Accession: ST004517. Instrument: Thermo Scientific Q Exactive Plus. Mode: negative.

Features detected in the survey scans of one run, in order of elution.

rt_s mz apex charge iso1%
233 291.024 1.3e5 1 15
233 351.976 9.7e4 1 12
234 160.040 5.8e5 - -
234 413.099 4.3e5 1 20
234 162.056 2.6e5 - -
234 274.034 1.8e5 1 13
234 269.042 1.1e5 1 14
234 435.081 9.7e4 1 20
234 259.130 4.0e5 1 13
235 153.019 6.2e5 1 7
236 277.119 1.1e6 1 15
237 554.141 1.5e5 1 24
237 165.031 2.4e5 1 8
240 88.988 2.7e5 - -
240 216.088 1.5e5 1 12
240 269.115 1.3e5 1 11
241 184.062 4.9e5 1 9
241 357.076 2.7e5 - -
241 342.077 1.1e5 1 15
244 229.156 1.8e5 1 11
244 241.899 1.3e5 - -
244 231.135 4.3e5 1 11
245 253.120 7.4e5 1 13
246 88.988 2.4e5 - -
247 181.992 1.2e5 1 9
248 216.981 1.3e5 1 6
249 118.059 7.6e5 1 2
249 185.043 1.6e5 1 8
249 202.033 9.6e4 1 7
249 149.028 1.1e6 - -
249 469.209 1.1e5 1 28
252 242.013 2.0e5 1 9
252 112.986 6.0e5 - -
252 188.093 1.2e5 1 10
254 161.082 5.9e5 - -
255 519.267 1.7e5 1 28
255 176.039 1.0e5 - -
256 281.089 2.4e5 1 11
256 161.082 6.8e5 - -
258 329.183 1.5e5 1 15
259 272.162 1.1e5 1 15
264 229.156 5.8e5 1 10
264 143.071 1.7e5 1 8
265 472.159 3.8e5 1 21
265 254.067 2.0e5 1 11
266 227.056 8.0e5 1 12
266 183.066 4.3e5 1 10
266 344.183 4.2e5 1 15
267 123.045 6.2e5 1 7
268 246.008 1.8e5 - -
268 189.077 2.6e5 1 10
269 158.082 5.0e5 1 8
269 259.130 3.2e5 1 13
269 172.098 1.5e5 1 8
269 342.088 1.4e5 - -
269 221.093 5.2e5 1 11
270 204.030 7.7e5 1 10
271 316.151 3.6e5 1 13
271 271.070 3.2e5 1 13
271 272.060 2.3e5 1 14
271 116.050 1.7e5 - -
271 349.013 1.4e5 1 15
271 188.035 1.2e5 1 13
271 428.099 9.8e4 - -
272 407.172 1.1e6 1 25
272 429.154 2.3e5 1 28
272 249.088 2.1e5 1 13
272 269.042 1.1e5 - -
272 204.080 1.0e5 - -
272 407.123 1.7e5 1 27
272 385.141 1.6e5 1 24
272 323.135 1.1e5 - -
273 330.167 2.1e5 1 15
273 360.178 1.0e5 1 16
273 243.045 2.1e5 - -
273 313.061 1.1e5 - -
274 363.109 9.4e5 1 22
274 135.045 5.5e5 1 9
274 163.040 5.3e5 1 10
274 266.028 4.4e5 1 8
274 385.091 4.1e5 1 20
274 409.198 1.6e5 1 25
274 244.047 1.2e5 - -
274 119.050 1.0e5 - -
275 249.038 2.7e5 1 11
275 117.056 1.6e5 - -
275 205.072 1.5e5 1 10
275 280.976 1.1e5 - -
275 112.986 6.4e5 - -
275 286.003 4.1e5 1 11
276 235.109 1.3e5 1 14
278 265.093 2.9e5 1 11
278 160.041 2.2e5 - -
279 221.068 2.0e5 1 9
281 253.083 5.9e5 1 12
281 316.152 3.7e5 1 13
281 216.124 3.4e5 1 12
281 279.099 3.0e5 1 16
281 387.019 2.2e5 1 12
281 324.023 6.7e5 1 11
